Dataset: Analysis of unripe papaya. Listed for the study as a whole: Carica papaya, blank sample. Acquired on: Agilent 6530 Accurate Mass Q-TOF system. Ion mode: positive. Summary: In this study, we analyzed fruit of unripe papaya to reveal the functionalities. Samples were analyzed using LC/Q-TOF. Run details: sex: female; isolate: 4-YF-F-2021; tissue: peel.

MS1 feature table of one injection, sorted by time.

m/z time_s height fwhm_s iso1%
140.955 1386 2.1e3 20 -
182.978 1387 1.4e3 2 -
182.979 1388 1.7e3 12 -
238.179 1389 1.3e3 9 -
223.064 1391 2.2e3 39 -
430.206 1396 2.2e3 4 -
239.128 1396 1.3e3 8 -
101.071 1397 1.7e3 14 -
182.982 1398 1.6e3 5 -
114.091 1400 1.2e3 4 -
238.180 1400 1.3e3 6 -
239.123 1400 1.2e3 3 -
140.953 1402 1.5e3 6 -
239.126 1403 1.2e3 3 -
99.926 1403 1.2e3 3 -
131.928 1405 1.5e3 2 -
239.130 1406 1.2e3 6 -
217.105 1409 1.2e3 2 -
214.180 1411 1.7e3 15 -
182.979 1412 1.8e3 16 -
111.984 1415 1.3e3 66 -
140.955 1416 1.8e3 9 -
158.000 1416 1.2e3 16 -
101.070 1416 1.2e3 4 -
113.963 1418 1.5e3 72 -
239.131 1419 1.3e3 3 -
157.999 1419 1.2e3 2 -
59.051 1420 2.5e3 8 -
115.112 1420 2.0e3 7 -
140.955 1420 1.6e3 16 -
113.964 1420 1.5e3 4 -
182.982 1421 1.4e3 1 -
223.063 1422 1.9e3 5 -
77.501 1425 1.2e3 2 -
239.128 1427 2.7e3 9 -
182.980 1428 1.8e3 4 -
217.107 1428 1.8e3 19 -
279.216 1428 1.2e3 9 -
223.063 1429 2.1e3 28 -
163.132 1429 2.1e3 3 -
217.107 1431 1.7e3 9 -
182.976 1432 1.4e3 2 -
121.138 1434 2.5e3 21 -
924.014 1434 2.2e3 21 -
299.182 1434 1.4e3 6 -
115.076 1434 2.9e3 6 -
221.136 1434 1.6e3 4 -
182.980 1435 1.7e3 4 -
221.140 1435 1.6e3 2 -
101.071 1437 1.7e3 22 -
924.010 1439 2.2e3 3 -
163.038 1440 2.0e3 6 -
182.978 1441 1.5e3 3 -
87.925 1443 1.5e3 18 -
140.955 1446 1.5e3 26 -
113.963 1447 1.7e3 10 -
291.180 1448 2.5e3 5 -
163.176 1448 1.5e3 4 -
277.083 1448 1.4e3 4 -
313.163 1448 2.0e3 5 -
182.981 1448 1.6e3 2 -
217.107 1448 1.9e3 20 -
182.977 1450 1.7e3 12 -
277.083 1452 1.4e3 3 -
924.014 1452 2.4e3 19 -
240.131 1453 2.9e3 12 -
284.185 1453 1.3e3 11 -
77.039 1453 1.8e3 7 -
131.930 1453 1.3e3 12 -
262.113 1454 3.0e3 13 -
182.974 1458 1.5e3 2 -
223.062 1458 1.7e3 3 -
101.072 1459 1.6e3 13 -
924.015 1460 2.4e3 21 -
182.979 1460 1.5e3 8 -
140.955 1467 1.7e3 13 -
123.044 1468 2.0e3 8 -
270.170 1468 1.5e3 9 -
329.023 1468 1.5e3 6 -
256.155 1469 1.5e3 4 -
339.051 1469 1.2e3 5 -
182.976 1470 1.2e3 3 -
113.963 1473 1.3e3 8 -
87.925 1474 1.4e3 56 -
206.146 1475 3.0e3 5 -
182.980 1475 1.5e3 7 -
227.125 1476 2.1e3 6 -
252.158 1476 1.3e3 5 -
223.063 1476 2.4e3 21 -
199.179 1477 1.8e3 6 -
182.975 1478 1.2e3 3 -
694.142 1480 1.4e3 3 -
238.179 1480 1.2e3 4 -
206.149 1480 1.4e3 2 -
77.501 1480 1.2e3 3 -
229.198 1483 1.4e3 7 -
182.976 1485 1.4e3 2 -
182.975 1487 1.4e3 3 -
924.014 1487 2.4e3 21 -
240.132 1488 1.2e3 5 -
